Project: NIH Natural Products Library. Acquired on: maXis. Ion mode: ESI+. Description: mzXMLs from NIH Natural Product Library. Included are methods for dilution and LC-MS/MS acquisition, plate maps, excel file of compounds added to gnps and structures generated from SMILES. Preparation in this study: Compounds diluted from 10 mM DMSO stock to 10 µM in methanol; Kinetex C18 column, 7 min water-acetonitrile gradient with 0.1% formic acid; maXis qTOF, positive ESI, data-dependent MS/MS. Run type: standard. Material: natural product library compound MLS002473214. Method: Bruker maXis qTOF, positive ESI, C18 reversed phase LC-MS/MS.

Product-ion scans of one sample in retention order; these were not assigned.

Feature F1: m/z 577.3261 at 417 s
115.0248 (51), 163.9070 (50), 180.9308 (30), 184.8970 (47), 197.9377 (36), 210.0661 (38), 240.9548 (82), 242.9582 (100), 242.9799 (38), 247.2206 (46), 257.0008 (43), 346.7967 (33), 405.1451 (40), 409.1448 (41), 411.0796 (30), 465.8345 (48), 487.3185 (31), 507.1063 (36), 534.8511 (38), 573.7369 (38), 575.4161 (78), 577.3303 (75)

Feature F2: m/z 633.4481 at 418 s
158.9610 (4), 160.9369 (5), 181.0621 (7), 202.9393 (4), 217.0025 (5), 225.2117 (5), 229.0872 (4), 231.9579 (5), 280.0540 (7), 306.1690 (5), 313.1772 (6), 329.1010 (5), 354.1520 (4), 437.2354 (6), 501.2213 (4), 528.8799 (6), 563.3588 (5), 566.6325 (5), 586.2618 (4), 603.3424 (5), 620.4948 (5), 633.4499 (100)

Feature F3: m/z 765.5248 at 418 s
143.0159 (23), 242.8405 (21), 248.1009 (18), 249.1612 (17), 250.1789 (54), 251.1827 (20), 300.0566 (14), 316.8580 (18), 329.1190 (16), 361.2474 (22), 372.1779 (24), 409.1573 (21), 409.2540 (13), 502.8802 (20), 537.3876 (39), 539.4088 (16), 548.0454 (14), 564.1385 (17), 719.4822 (15), 729.5320 (16), 762.4722 (17), 765.5330 (100)

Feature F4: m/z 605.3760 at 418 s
190.9609 (21), 242.9987 (17), 252.8794 (17), 268.8115 (22), 286.8123 (15), 304.1872 (22), 310.3162 (22), 333.1209 (18), 341.2708 (24), 350.3345 (24), 393.3230 (22), 469.9333 (20), 482.7910 (18), 488.0881 (22), 526.7538 (21), 537.3977 (100), 537.5060 (16), 538.4020 (17), 539.4047 (31), 541.7344 (18), 588.4082 (17), 603.4402 (19)

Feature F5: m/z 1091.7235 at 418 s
217.0582 (10), 240.9572 (24), 242.9539 (9), 269.9548 (9), 270.9662 (10), 353.1414 (10), 362.8493 (9), 409.1449 (16), 410.1455 (11), 411.1581 (29), 411.3503 (11), 438.4567 (11), 439.1530 (11), 499.2226 (14), 537.3907 (10), 554.4050 (10), 577.3359 (100), 577.7297 (9), 578.3317 (24), 578.3425 (43), 579.3342 (74), 581.3441 (13)

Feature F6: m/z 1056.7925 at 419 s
537.3948 (73), 538.3996 (100), 539.3959 (45), 540.3992 (16), 541.4041 (3)

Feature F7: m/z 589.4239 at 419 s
121.1079 (6), 177.1600 (8), 282.2801 (6), 288.1690 (7), 313.2061 (4), 329.1770 (4), 393.2166 (4), 413.3107 (5), 462.1996 (4), 466.0800 (5), 466.1101 (4), 468.9116 (4), 521.5914 (4), 524.6185 (5), 526.3248 (5), 527.3527 (5), 529.3060 (4), 542.0425 (6), 545.3141 (7), 554.3397 (4), 583.8599 (4), 589.4256 (100)

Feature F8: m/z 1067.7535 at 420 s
216.9147 (12), 240.9493 (15), 243.9368 (12), 309.1400 (16), 313.1668 (13), 354.9204 (18), 521.1601 (16), 533.7615 (12), 537.3895 (40), 538.3993 (20), 539.3906 (13), 551.4171 (27), 553.3721 (100), 554.3728 (56), 555.2516 (13), 555.2980 (14), 555.3722 (22), 555.7886 (12), 556.2814 (12), 556.3652 (20), 556.3971 (19), 867.5551 (12)

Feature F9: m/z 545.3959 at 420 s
146.9513 (8), 150.9348 (7), 156.1432 (6), 162.9353 (6), 178.9474 (7), 181.0462 (7), 196.9479 (7), 218.9979 (8), 220.8781 (6), 220.9343 (7), 224.9998 (8), 231.9581 (6), 232.9642 (8), 242.9585 (6), 333.2446 (7), 349.1871 (12), 358.8344 (7), 403.1491 (6), 500.3531 (6), 534.5481 (8), 543.1830 (6), 545.4028 (100)

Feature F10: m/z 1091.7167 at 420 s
170.9344 (12), 224.9491 (11), 240.9652 (21), 241.9606 (10), 242.0721 (11), 242.9612 (35), 269.8601 (11), 352.6519 (8), 409.1456 (37), 410.1411 (9), 411.1467 (14), 413.1659 (9), 418.9296 (11), 481.7248 (11), 537.4048 (9), 541.3893 (8), 577.3344 (100), 577.3918 (11), 578.3350 (24), 579.3397 (69), 580.3394 (18), 783.7164 (9)

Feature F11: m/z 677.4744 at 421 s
129.9912 (8), 180.9658 (10), 197.2357 (8), 265.9217 (12), 319.7841 (10), 341.2047 (8), 355.1566 (11), 363.1338 (10), 366.7915 (10), 440.1171 (9), 459.8619 (8), 487.9827 (11), 537.4000 (26), 538.2678 (8), 538.4050 (13), 539.4182 (12), 601.8183 (7), 628.4177 (12), 670.3662 (9), 675.1102 (11), 675.3223 (8), 677.4781 (100)

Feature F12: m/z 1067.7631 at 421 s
216.0039 (12), 258.7782 (8), 265.9704 (10), 279.9308 (9), 313.1772 (9), 316.8510 (8), 350.2262 (12), 353.0780 (7), 391.9191 (8), 392.7430 (10), 393.3033 (10), 413.7760 (10), 460.9081 (7), 463.2098 (8), 527.7731 (7), 530.2312 (9), 533.3614 (9), 537.3962 (13), 553.3687 (100), 554.3798 (37), 555.2739 (14), 555.3705 (28)

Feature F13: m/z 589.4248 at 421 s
107.9811 (16), 153.0942 (11), 167.1387 (20), 281.3011 (22), 293.1739 (16), 319.2148 (19), 343.3034 (17), 371.1843 (15), 385.1675 (18), 430.1945 (13), 434.8179 (13), 456.0287 (14), 468.0542 (7), 505.2710 (9), 544.4034 (12), 545.3837 (17), 561.3719 (16), 564.1387 (22), 587.5252 (13), 587.6603 (12), 589.4282 (100)

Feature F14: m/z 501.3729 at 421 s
142.9569 (7), 158.9560 (7), 174.0164 (8), 184.8932 (7), 228.1664 (5), 305.1535 (5), 332.2643 (4), 337.9808 (4), 345.2163 (6), 364.7133 (7), 389.1070 (6), 401.4604 (7), 411.2738 (5), 415.1861 (6), 442.4207 (5), 455.0220 (5), 458.2032 (7), 468.3384 (7), 494.9319 (6), 497.3524 (6), 499.3912 (7), 501.3780 (100)

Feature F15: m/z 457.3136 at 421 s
201.1909 (100), 242.9553 (54), 252.8826 (88), 347.1753 (55), 356.1963 (57), 373.3155 (61), 390.2542 (59), 390.8009 (50), 399.1786 (68), 403.7666 (9), 411.3020 (55), 420.3401 (64), 422.9394 (9)

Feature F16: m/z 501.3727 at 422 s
177.8069 (2), 184.8768 (2), 191.1066 (6), 223.8190 (6), 269.1019 (7), 323.6643 (5), 371.6520 (5), 374.8434 (2), 423.3239 (5), 434.7595 (2), 435.8558 (3), 453.3081 (4), 467.3265 (8), 496.5224 (5), 498.3557 (4), 499.8230 (5), 501.3771 (100)

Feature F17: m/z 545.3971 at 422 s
134.9364 (24), 162.9479 (20), 164.9305 (19), 179.1390 (17), 204.9743 (18), 216.9882 (16), 220.9874 (18), 232.9927 (15), 250.9776 (19), 274.2259 (18), 289.0919 (15), 291.0749 (19), 294.8972 (22), 329.1085 (18), 331.1042 (19), 332.1045 (17), 340.9545 (17), 395.2910 (17), 403.1208 (16), 511.3058 (17), 543.2289 (22), 545.4012 (100)

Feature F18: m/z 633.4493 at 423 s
205.9329 (5), 220.9963 (6), 226.9593 (4), 231.9488 (6), 240.9182 (6), 266.2787 (4), 303.0773 (5), 309.1327 (5), 312.8390 (5), 371.1418 (6), 453.5116 (4), 489.3507 (5), 510.2308 (5), 526.2101 (4), 550.7836 (4), 564.3700 (4), 569.3502 (4), 579.0363 (7), 589.3353 (4), 599.3596 (7), 631.1843 (4), 633.4547 (100)

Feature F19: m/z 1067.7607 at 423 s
134.9711 (34), 346.6746 (25), 373.7076 (24), 447.2730 (27), 524.0984 (35), 538.4028 (41), 539.3892 (24), 551.3943 (25), 552.4150 (31), 553.3727 (100), 553.4352 (32), 554.3645 (42), 554.3757 (29), 554.3828 (53), 555.2758 (78), 555.3816 (25), 556.2864 (58), 556.3447 (27), 556.3829 (58), 880.8652 (27), 928.2874 (24), 1048.5764 (24)

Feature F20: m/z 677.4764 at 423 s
165.1350 (19), 202.9647 (24), 205.2622 (19), 213.9407 (28), 252.8698 (15), 257.8348 (21), 347.1083 (22), 369.0972 (15), 381.9827 (19), 387.8397 (21), 420.7236 (20), 430.2562 (22), 465.2593 (14), 505.8972 (20), 537.2291 (18), 537.3890 (22), 538.4016 (52), 539.3994 (40), 629.6602 (19), 650.1251 (19), 670.6441 (25), 677.4683 (100)

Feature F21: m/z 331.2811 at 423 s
97.0644 (23), 102.9654 (16), 119.0903 (32), 150.9234 (32), 152.9537 (11), 182.9524 (41), 218.8711 (33), 224.9877 (33), 234.9960 (33), 239.2344 (25), 240.2679 (100), 241.2736 (28)

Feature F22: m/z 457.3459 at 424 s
116.1355 (43), 116.8723 (51), 144.1086 (62), 233.0688 (77), 249.0267 (54), 253.1803 (32), 270.1315 (100), 330.7640 (58), 339.3360 (45), 348.7903 (46), 371.1689 (43), 371.2878 (54), 374.3006 (80), 435.2247 (75), 436.8372 (52), 455.3787 (72)

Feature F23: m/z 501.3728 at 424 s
134.0617 (15), 153.0178 (15), 182.2129 (7), 184.8878 (10), 210.2626 (9), 220.0034 (13), 227.0195 (6), 261.1014 (8), 292.1593 (7), 310.0924 (10), 314.8631 (7), 316.1641 (3), 317.1947 (8), 333.1973 (11), 349.1212 (17), 356.9781 (10), 365.1239 (9), 416.0098 (17), 417.1106 (11), 431.7232 (6), 488.2598 (11), 501.3708 (100)

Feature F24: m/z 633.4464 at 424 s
118.0880 (14), 134.9990 (10), 183.9580 (12), 211.0627 (10), 229.1144 (11), 232.9624 (15), 271.0744 (11), 275.9492 (10), 276.2501 (16), 283.1468 (14), 323.3459 (14), 331.1229 (14), 371.1689 (13), 415.1618 (11), 429.2580 (10), 438.8404 (14), 466.1358 (15), 544.3895 (10), 555.1271 (12), 555.7838 (10), 609.1742 (16), 633.4509 (100)

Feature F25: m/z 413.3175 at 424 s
140.9531 (60), 171.0804 (100), 217.0993 (64), 233.8716 (50), 265.1725 (69), 280.1873 (31), 311.3028 (83), 327.0822 (95), 396.4198 (57), 406.6974 (71), 409.9913 (31), 411.3586 (31)

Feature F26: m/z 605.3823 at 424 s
163.1183 (31), 164.1162 (21), 176.1363 (30), 333.2046 (26), 347.1456 (25), 353.0892 (23), 366.9250 (23), 412.9586 (29), 447.3028 (24), 450.3091 (29), 466.7935 (29), 516.7390 (27), 519.2530 (38), 537.3965 (100), 538.4070 (66), 539.3846 (23), 540.3829 (29), 543.2339 (25), 565.9933 (21), 600.7593 (21), 603.4222 (35), 603.6751 (35)

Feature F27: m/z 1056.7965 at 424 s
537.3953 (97), 538.3994 (100), 539.3970 (52), 540.3983 (23), 541.4003 (4)

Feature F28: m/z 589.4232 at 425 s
115.0635 (7), 199.0822 (6), 203.0298 (7), 244.0052 (6), 258.8873 (7), 310.3135 (5), 381.2950 (5), 432.9982 (7), 463.1845 (5), 468.8128 (6), 475.8286 (5), 486.1296 (7), 487.8557 (7), 497.5703 (5), 532.4108 (7), 547.7759 (5), 557.2914 (5), 572.3802 (6), 577.8165 (5), 578.9509 (6), 586.4561 (4), 589.4294 (100)

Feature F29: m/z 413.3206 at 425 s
149.0191 (2), 149.1357 (8), 150.9838 (6), 153.0401 (9), 173.1328 (8), 174.8840 (10), 253.1456 (8), 254.9983 (11), 283.2710 (8), 298.2876 (6), 327.0861 (8), 366.6737 (11), 371.1638 (7), 372.1361 (14), 413.3231 (100)

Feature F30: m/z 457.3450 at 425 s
122.1440 (10), 123.9876 (86), 149.0968 (90), 156.1383 (63), 218.9127 (76), 231.1768 (100), 241.1905 (61), 343.2448 (90), 414.0558 (51), 418.8891 (35), 423.2713 (43), 427.3348 (43), 432.7415 (47), 443.2629 (35)

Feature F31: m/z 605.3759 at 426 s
180.9525 (29), 192.9189 (26), 217.9890 (24), 226.1748 (30), 234.9872 (33), 326.3127 (19), 355.1306 (30), 369.2010 (27), 398.3483 (24), 400.3569 (14), 406.1641 (19), 499.3566 (29), 505.4012 (26), 529.8468 (22), 537.3928 (81), 537.7651 (13), 538.3993 (100), 539.3817 (21), 556.2348 (33), 569.4413 (16), 603.4094 (64), 605.3687 (25)

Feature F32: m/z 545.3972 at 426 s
119.0950 (9), 120.9984 (8), 123.1181 (6), 180.9577 (8), 182.1941 (7), 187.1245 (6), 231.0052 (7), 235.0124 (6), 252.9808 (7), 287.0551 (7), 306.1447 (7), 321.9517 (7), 329.1085 (7), 332.1192 (9), 363.9117 (6), 443.1830 (7), 445.9274 (7), 498.3853 (7), 511.3557 (8), 542.1675 (7), 543.6885 (7), 545.4032 (100)

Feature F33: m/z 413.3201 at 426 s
140.9555 (44), 149.0943 (32), 157.0971 (35), 183.0117 (28), 203.8675 (35), 295.2530 (44), 305.8105 (40), 321.2485 (28), 349.3407 (55), 352.3827 (53), 371.3147 (42), 377.0742 (34), 413.3194 (100)

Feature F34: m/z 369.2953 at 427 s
130.1614 (21), 139.0715 (13), 142.1608 (28), 145.0515 (3), 308.7795 (13), 324.3329 (31), 369.2910 (100)

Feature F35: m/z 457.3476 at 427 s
162.9378 (100), 163.1411 (85), 209.0148 (74), 227.1484 (79), 236.9681 (72), 282.2734 (77), 313.2019 (49), 333.0956 (49), 339.3177 (28), 372.3816 (81), 393.2284 (51), 410.2089 (70), 413.4279 (64)

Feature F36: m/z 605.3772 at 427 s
158.9686 (21), 161.1289 (27), 192.1096 (19), 250.1775 (16), 252.9744 (21), 295.8826 (19), 306.9008 (19), 315.1351 (17), 343.1191 (14), 378.2458 (25), 406.7697 (21), 413.2620 (17), 435.2911 (17), 483.4123 (15), 486.4671 (23), 535.6391 (15), 537.3946 (100), 538.4023 (63), 538.4517 (21), 539.3967 (31), 602.4092 (21), 603.4039 (27)

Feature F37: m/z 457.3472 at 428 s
141.0026 (5), 147.0887 (6), 197.9770 (7), 215.0950 (8), 242.0966 (9), 243.8432 (10), 245.0257 (3), 313.2581 (7), 355.2952 (7), 411.2493 (6), 414.2090 (6), 432.4966 (5), 448.2121 (6), 452.4018 (6), 455.1873 (9), 455.4251 (6), 457.3519 (100)

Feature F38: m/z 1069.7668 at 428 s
184.8958 (4), 307.7555 (4), 396.9626 (3), 410.2731 (4), 467.8343 (4), 483.0794 (4), 487.9648 (4), 494.0464 (4), 537.3909 (9), 538.4003 (5), 552.4056 (4), 553.1215 (4), 553.2582 (100), 553.3671 (25), 554.2592 (37), 554.3696 (10), 554.4952 (4), 555.1971 (3), 555.2623 (14), 555.3625 (7), 609.3702 (4), 936.6074 (3)

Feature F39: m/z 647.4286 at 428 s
117.0121 (29), 128.9516 (27), 133.9810 (28), 135.0025 (29), 184.8904 (33), 223.1109 (42), 235.0387 (21), 294.2960 (22), 337.1870 (25), 368.7416 (28), 373.1576 (25), 378.1375 (41), 409.1411 (18), 417.7162 (25), 457.8706 (25), 512.6748 (29), 513.0850 (31), 537.4044 (29), 538.3922 (28), 539.4040 (21), 645.5204 (22), 647.4289 (100)

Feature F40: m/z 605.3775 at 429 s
128.0741 (20), 133.0888 (15), 151.1159 (20), 157.8065 (17), 184.8906 (33), 214.0924 (17), 242.1062 (17), 264.2110 (17), 282.2803 (22), 331.1155 (26), 369.1856 (19), 410.8827 (16), 461.3530 (18), 489.7610 (16), 515.3513 (18), 537.3920 (50), 538.4006 (44), 538.4576 (22), 539.4076 (21), 598.1527 (25), 603.3448 (17), 603.4122 (100)

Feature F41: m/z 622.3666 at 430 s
140.9272 (33), 170.9389 (37), 204.9518 (36), 233.0690 (33), 242.9548 (100), 243.9597 (40), 284.9483 (35), 295.1232 (31), 301.2994 (32), 331.2350 (34), 410.1729 (44), 414.3433 (32), 423.1689 (30), 438.8532 (30), 489.8094 (32), 537.4095 (62), 538.4029 (33), 571.3283 (30), 579.3394 (51), 619.3740 (30), 620.2327 (31), 620.4113 (45)

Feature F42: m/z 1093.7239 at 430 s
164.7978 (17), 226.9507 (11), 240.9626 (11), 329.0291 (12), 357.7760 (11), 362.9179 (12), 374.8902 (12), 396.8601 (11), 409.1456 (23), 411.1482 (16), 412.1616 (11), 435.1212 (12), 446.8107 (11), 466.7637 (11), 577.3367 (100), 578.3350 (22), 578.7784 (13), 579.3322 (35), 580.3383 (16), 581.3500 (24), 712.9422 (13), 801.7322 (11)

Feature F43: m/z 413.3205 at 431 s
140.9555 (5), 208.0176 (7), 228.2717 (12), 243.2906 (5), 289.9455 (6), 291.8091 (6), 330.0984 (5), 340.8630 (8), 344.2445 (5), 350.6999 (8), 352.1886 (6), 366.0563 (5), 366.7421 (3), 367.9055 (6), 371.1501 (8), 383.1314 (2), 387.1461 (6), 394.3541 (3), 400.2332 (6), 405.1136 (9), 408.1598 (3), 413.3240 (100)

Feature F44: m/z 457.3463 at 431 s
107.1040 (2), 176.8132 (3), 208.2444 (9), 237.0019 (23), 246.0769 (13), 259.9450 (12), 281.2645 (11), 371.1529 (16), 375.2022 (4), 387.7578 (6), 388.2243 (13), 395.8891 (7), 433.6567 (13), 450.0347 (12), 452.1652 (7), 452.6562 (3), 455.2090 (11), 457.3505 (100)

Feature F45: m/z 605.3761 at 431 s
115.0229 (17), 129.0602 (21), 191.0078 (19), 220.1156 (18), 252.8764 (19), 264.0100 (19), 296.3141 (19), 301.1335 (17), 321.2308 (27), 356.3542 (18), 364.8806 (18), 447.1977 (22), 512.5582 (22), 537.3943 (100), 538.3912 (38), 539.4197 (24), 557.4086 (17), 594.3860 (18), 600.4131 (20), 603.4037 (24), 603.4167 (43), 603.4321 (40)

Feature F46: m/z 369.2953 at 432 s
130.1567 (82), 167.1410 (84), 171.1062 (61), 283.2670 (100), 285.1459 (84)

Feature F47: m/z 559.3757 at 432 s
142.9424 (80), 149.0260 (63), 215.0861 (58), 222.9116 (62), 283.2703 (80), 318.6777 (27), 353.7098 (55), 395.2670 (67), 397.9861 (77), 408.9235 (50), 471.2324 (60), 474.1359 (8), 493.2943 (65), 503.1252 (52), 513.4318 (100), 552.6532 (15), 554.6107 (13), 554.6435 (47), 555.5110 (78)

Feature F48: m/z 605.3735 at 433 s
147.1200 (13), 180.9521 (15), 199.0733 (14), 226.9532 (14), 273.0766 (15), 301.1779 (12), 347.1489 (12), 414.2776 (22), 465.2719 (17), 497.1476 (18), 503.7906 (12), 530.3635 (12), 535.5186 (13), 537.2841 (15), 537.3939 (100), 538.3849 (45), 538.8722 (14), 539.3829 (18), 559.8350 (14), 570.3523 (14), 603.3271 (18), 603.4182 (32)

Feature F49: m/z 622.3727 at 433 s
139.0783 (61), 166.9224 (43), 205.1537 (44), 222.9888 (58), 234.9897 (68), 240.9612 (43), 242.9481 (64), 262.0248 (55), 337.0735 (42), 345.2639 (51), 411.1452 (73), 412.1433 (49), 452.6851 (52), 487.1559 (69), 491.2851 (53), 537.4044 (49), 538.0040 (45), 538.3963 (47), 545.4155 (47), 577.3417 (47), 590.1420 (45), 620.3751 (100)

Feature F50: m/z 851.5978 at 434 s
128.9404 (16), 129.9866 (16), 143.0174 (14), 145.0107 (16), 218.0946 (12), 226.9515 (18), 258.8998 (15), 269.8600 (17), 329.2021 (13), 333.1428 (14), 337.1982 (19), 435.2703 (12), 468.0671 (15), 530.1945 (16), 537.3975 (100), 538.3995 (59), 539.3979 (13), 572.8273 (14), 586.8162 (14), 808.9893 (12), 848.7118 (16), 851.6028 (49)

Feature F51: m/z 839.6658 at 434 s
107.9625 (39), 184.8823 (35), 186.7924 (28), 226.9474 (39), 239.0961 (33), 250.7949 (28), 305.0105 (29), 310.8850 (29), 318.8810 (33), 325.2654 (36), 326.2707 (37), 359.2303 (31), 430.9130 (38), 447.9048 (38), 466.2990 (32), 537.3960 (100), 538.3963 (67), 539.3980 (28), 540.3708 (30), 540.4064 (32), 771.4677 (33), 837.5272 (46)

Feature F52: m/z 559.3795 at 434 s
185.0799 (100), 226.0967 (46), 241.1284 (61), 255.9270 (31), 310.3132 (44), 313.2864 (62), 318.8487 (39), 335.9239 (61), 340.8739 (46), 368.1765 (51), 403.7446 (49), 513.4009 (49), 550.9708 (43), 557.4460 (66)

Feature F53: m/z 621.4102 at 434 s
128.9720 (49), 149.1404 (53), 203.1095 (39), 240.9608 (71), 241.9612 (44), 242.9575 (52), 244.9604 (39), 259.0471 (51), 267.0003 (48), 340.3523 (50), 377.2288 (45), 409.1435 (67), 411.1438 (85), 537.3917 (100), 575.9277 (39), 577.3298 (50), 578.3383 (100), 579.3309 (99), 582.3230 (38), 606.3479 (46), 619.4363 (51), 621.4132 (64)

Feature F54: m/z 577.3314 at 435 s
129.9823 (27), 180.7921 (14), 186.9424 (29), 240.9188 (21), 240.9538 (100), 283.9818 (29), 291.8945 (35), 315.8250 (27), 333.8013 (22), 334.8530 (17), 373.2123 (26), 374.1665 (28), 456.2081 (34), 488.7886 (18), 505.2585 (24), 537.3826 (24), 541.4736 (25), 557.9688 (33), 574.4158 (32), 575.3926 (24), 575.4254 (22), 577.3278 (31)

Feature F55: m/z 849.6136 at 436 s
134.9969 (22), 143.0143 (18), 194.1234 (22), 197.9355 (21), 226.9539 (29), 252.8863 (21), 269.8573 (19), 328.0482 (19), 329.2208 (18), 333.8085 (17), 337.1002 (19), 338.2339 (20), 343.0018 (19), 362.9259 (20), 377.9953 (18), 478.8773 (20), 537.3975 (100), 538.3947 (69), 538.7014 (19), 539.1604 (20), 588.9213 (18), 807.9856 (24)

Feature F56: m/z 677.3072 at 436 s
184.8827 (42), 207.0746 (45), 226.9569 (39), 235.0942 (36), 245.1883 (70), 258.8139 (45), 288.9268 (62), 292.0544 (38), 306.9956 (45), 322.8667 (51), 341.2495 (57), 387.2491 (44), 417.8759 (41), 519.2494 (47), 537.3964 (100), 538.4130 (43), 539.3730 (40), 539.4285 (41), 540.3950 (44), 563.0955 (41), 592.8740 (61), 654.3761 (50)

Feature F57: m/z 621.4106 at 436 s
102.0930 (32), 147.9473 (37), 160.9575 (38), 165.1022 (42), 172.9341 (36), 184.8935 (31), 214.9642 (38), 240.9561 (46), 241.9610 (39), 242.9575 (80), 264.0496 (33), 273.1663 (40), 283.0666 (43), 343.1050 (35), 351.2751 (32), 411.1508 (32), 423.1571 (31), 537.4017 (76), 553.3055 (34), 579.3313 (32), 618.4283 (33), 621.4157 (100)

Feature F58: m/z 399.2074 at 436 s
151.1333 (31), 190.9559 (4), 213.0515 (28), 243.0770 (33), 283.2687 (35), 294.3550 (24), 310.3176 (38), 315.1394 (24), 330.1281 (26), 383.1634 (35), 396.4644 (43), 397.4557 (26), 399.2119 (100)

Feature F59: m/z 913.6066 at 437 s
128.1352 (6), 162.8316 (8), 174.9501 (9), 243.0702 (7), 260.8963 (8), 269.8869 (7), 300.1782 (7), 329.3475 (7), 337.8719 (7), 345.6722 (8), 360.1258 (6), 377.4618 (8), 398.2815 (7), 399.1625 (7), 399.2105 (100), 400.2173 (16), 401.2114 (14), 402.2274 (8), 481.1669 (7), 537.2308 (7), 537.4005 (15), 538.3648 (8)

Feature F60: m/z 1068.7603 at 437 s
258.2892 (17), 312.3087 (21), 323.0605 (17), 371.1546 (20), 417.2296 (23), 488.3270 (17), 537.3979 (27), 538.4078 (33), 551.4138 (34), 551.4583 (19), 553.2662 (92), 553.3689 (100), 554.2662 (26), 554.3655 (48), 555.2529 (17), 555.3777 (28), 555.5681 (18), 556.3624 (26), 556.6959 (21), 590.7198 (17), 841.4357 (19), 1021.1840 (21)

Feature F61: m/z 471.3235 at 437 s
116.0510 (88), 172.1130 (86), 173.1122 (100), 231.0895 (81), 240.1103 (30), 317.2505 (12), 318.2314 (74), 345.8239 (23), 374.8947 (84), 375.1838 (72), 385.1802 (84)

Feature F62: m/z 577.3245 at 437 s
126.9260 (50), 144.0779 (52), 168.9359 (48), 170.9337 (54), 174.1297 (44), 178.9371 (37), 182.8910 (37), 186.9426 (46), 202.2147 (38), 233.8601 (40), 240.9582 (100), 242.9514 (30), 351.0809 (44), 357.2611 (36), 371.1737 (34), 373.2434 (32), 409.1217 (32), 432.6553 (43), 449.1664 (61), 528.9502 (43), 574.5355 (32), 575.4146 (40)

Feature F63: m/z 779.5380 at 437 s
129.9938 (51), 130.9873 (55), 147.0603 (46), 184.8855 (44), 209.0301 (43), 242.8505 (49), 250.2600 (43), 261.1085 (43), 283.9485 (42), 310.8893 (51), 368.9760 (57), 409.9399 (38), 420.8025 (45), 436.8425 (55), 502.7924 (37), 503.9489 (42), 504.7758 (40), 537.3937 (100), 579.1435 (39), 582.7893 (65), 678.9390 (38), 714.3099 (49)
